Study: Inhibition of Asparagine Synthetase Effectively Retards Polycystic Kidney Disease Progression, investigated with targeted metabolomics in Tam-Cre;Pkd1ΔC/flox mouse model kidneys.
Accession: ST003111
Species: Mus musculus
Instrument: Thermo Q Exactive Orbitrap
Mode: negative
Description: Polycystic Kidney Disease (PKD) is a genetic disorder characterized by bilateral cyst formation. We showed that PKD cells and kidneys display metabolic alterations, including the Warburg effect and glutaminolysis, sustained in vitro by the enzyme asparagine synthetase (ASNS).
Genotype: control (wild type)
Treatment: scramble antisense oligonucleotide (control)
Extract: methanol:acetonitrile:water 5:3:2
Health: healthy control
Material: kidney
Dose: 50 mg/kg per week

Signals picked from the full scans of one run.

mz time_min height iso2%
187.010 1.71 5.9e5 -
97.041 1.71 1.9e5 -
86.025 1.72 1.9e5 -
172.994 1.72 1.9e5 -
238.913 1.72 7.6e4 -
68.014 1.73 2.4e5 -
75.009 1.73 2.3e5 -
203.023 1.73 1.5e5 -
97.041 1.73 2.2e5 -
95.025 1.73 1.2e5 -
684.603 1.73 1.1e5 -
336.073 1.73 1.1e5 -
250.072 1.73 7.5e4 -
443.167 1.74 5.8e5 -
230.013 1.74 2.4e5 -
308.117 1.74 2.0e5 -
275.023 1.74 1.3e5 -
457.183 1.74 1.1e5 -
609.146 1.74 1.0e5 -
227.997 1.74 1.0e5 -
206.082 1.74 8.1e4 -
414.141 1.74 7.4e4 -
334.133 1.74 5.7e5 -
520.086 1.74 1.8e5 -
405.213 1.74 9.9e4 -
275.104 1.74 8.1e4 -
371.135 1.74 7.7e4 -
188.972 1.74 7.4e4 -
306.102 1.74 6.1e4 -
242.049 1.74 5.6e5 -
295.130 1.74 4.0e5 -
662.310 1.74 3.6e5 -
206.986 1.74 2.4e5 -
252.088 1.74 2.3e5 -
365.197 1.74 1.2e5 -
299.071 1.74 7.4e4 -
164.072 1.74 6.7e4 -
258.044 1.74 6.5e4 -
234.976 1.75 7.6e5 -
230.997 1.75 5.8e5 -
404.193 1.75 5.5e5 -
214.984 1.75 5.2e5 -
207.994 1.75 5.2e5 -
401.182 1.75 3.9e5 -
217.003 1.75 3.9e5 -
459.093 1.75 3.1e5 -
218.997 1.75 2.5e5 -
272.060 1.75 2.2e5 -
184.098 1.75 2.0e5 -
214.108 1.75 1.8e5 -
109.041 1.75 1.6e5 -
304.123 1.75 1.3e5 -
278.107 1.75 1.1e5 -
287.023 1.75 1.0e5 -
332.117 1.75 8.7e4 -
136.052 1.75 6.0e4 -
433.114 1.75 6.8e5 -
213.976 1.75 6.3e5 -
172.098 1.75 5.1e5 -
260.023 1.75 4.9e5 -
455.069 1.75 4.7e5 -
726.357 1.75 4.4e5 -
399.166 1.75 3.9e5 -
549.162 1.75 3.7e5 -
345.155 1.75 3.4e5 -
317.124 1.75 2.2e5 -
325.093 1.75 2.1e5 -
202.018 1.75 1.9e5 -
227.140 1.75 1.8e5 -
375.166 1.75 1.8e5 -
201.113 1.75 1.5e5 -
347.135 1.75 1.2e5 -
233.013 1.75 1.2e5 -
415.161 1.75 1.1e5 -
273.098 1.75 1.1e5 -
236.093 1.75 9.8e4 -
215.991 1.75 8.3e4 -
124.052 1.75 7.2e4 -
165.019 1.75 6.8e4 -
243.992 1.76 7.4e5 -
291.054 1.76 4.0e5 -
202.051 1.76 3.1e5 -
79.957 1.76 2.8e5 -
361.150 1.76 2.6e5 -
403.197 1.76 2.2e5 -
240.124 1.76 2.0e5 -
430.208 1.76 1.7e5 -
271.070 1.76 1.5e5 -
397.150 1.76 1.3e5 -
277.129 1.76 1.0e5 -
79.957 1.76 9.9e4 -
96.960 1.76 8.2e4 -
439.161 1.76 7.6e4 -
87.020 1.76 6.8e4 -
341.124 1.76 6.7e4 -
172.991 1.76 6.0e4 -
547.019 1.76 2.8e5 -
513.071 1.76 2.3e5 -
210.994 1.76 1.5e5 -
433.244 1.76 1.2e5 -
359.135 1.76 1.2e5 -
212.999 1.76 1.1e5 -
350.161 1.76 7.0e4 -
78.919 1.77 4.9e5 -
407.098 1.77 4.1e5 -
477.177 1.77 3.9e5 -
263.023 1.77 3.8e5 -
219.124 1.77 3.7e5 -
115.051 1.77 3.0e5 -
353.034 1.77 2.3e5 -
317.034 1.77 2.2e5 -
199.098 1.77 1.7e5 -
301.039 1.77 1.6e5 -
433.208 1.77 1.6e5 -
271.061 1.77 1.4e5 -
303.181 1.77 1.4e5 -
453.177 1.77 1.3e5 -
321.156 1.77 1.3e5 -
275.096 1.77 1.2e5 -
92.025 1.77 1.1e5 -
262.112 1.77 9.6e4 -
91.030 1.77 7.5e4 -
113.024 1.77 7.4e4 -
205.108 1.77 6.4e4 -
385.187 1.77 7.2e5 -
242.140 1.77 5.3e5 -
186.114 1.77 5.0e5 -
316.122 1.77 4.6e5 -
223.043 1.77 4.6e5 -
243.171 1.77 4.6e5 -
106.041 1.77 3.3e5 -
289.166 1.77 2.6e5 -
266.140 1.77 2.1e5 -
347.171 1.77 1.4e5 -
331.061 1.77 1.4e5 -
100.004 1.77 9.2e4 -
330.138 1.77 7.7e4 -
259.119 1.77 7.4e4 -
352.144 1.77 7.3e4 -
171.048 1.77 6.9e4 -
305.106 1.77 6.2e4 -
306.138 1.78 4.4e5 -
261.124 1.78 4.0e5 -
383.171 1.78 3.5e5 -
293.016 1.78 2.7e5 -
216.124 1.78 2.5e5 -
259.028 1.78 2.4e5 -
198.114 1.78 2.1e5 -
729.364 1.78 2.0e5 -
179.065 1.78 1.2e5 -
647.832 1.78 8.0e4 -
389.218 1.78 6.2e4 -
377.197 1.78 4.3e5 -
435.224 1.78 3.6e5 -
277.166 1.78 2.5e5 -
345.171 1.78 2.5e5 -
379.213 1.78 2.1e5 -
425.182 1.78 1.9e5 -
342.083 1.78 1.5e5 -
246.992 1.78 1.5e5 -
320.154 1.78 1.5e5 -
258.992 1.78 1.4e5 -
100.934 1.78 1.2e5 -
284.150 1.78 9.2e4 -
419.192 1.78 8.4e4 -
345.119 1.78 7.3e4 -
256.155 1.78 6.3e4 -
326.088 1.79 6.2e5 -
347.207 1.79 4.1e5 -
473.145 1.79 3.5e5 -
327.145 1.79 2.7e5 -
387.166 1.79 2.6e5 -
391.198 1.79 2.2e5 -
318.138 1.79 2.1e5 -
186.073 1.79 1.9e5 -
344.161 1.79 1.8e5 -
390.177 1.79 1.8e5 -
467.192 1.79 1.6e5 -
435.130 1.79 1.6e5 -
357.141 1.79 1.5e5 -
582.279 1.79 1.5e5 -
389.145 1.79 9.4e4 -
429.213 1.79 8.8e4 -
305.118 1.79 8.8e4 -
231.124 1.79 7.4e4 -
371.171 1.79 6.4e4 -
329.161 1.79 7.4e5 -
380.175 1.79 7.1e5 -
336.149 1.79 6.2e5 -
168.989 1.79 4.8e5 -
363.166 1.79 3.7e5 -
371.157 1.79 3.6e5 -
381.101 1.79 3.5e5 -
365.182 1.79 3.5e5 -
253.051 1.79 3.4e5 -
215.129 1.79 3.4e5 -
373.151 1.79 2.7e5 -
277.156 1.79 2.5e5 -
287.150 1.79 2.3e5 -
271.155 1.79 2.3e5 -
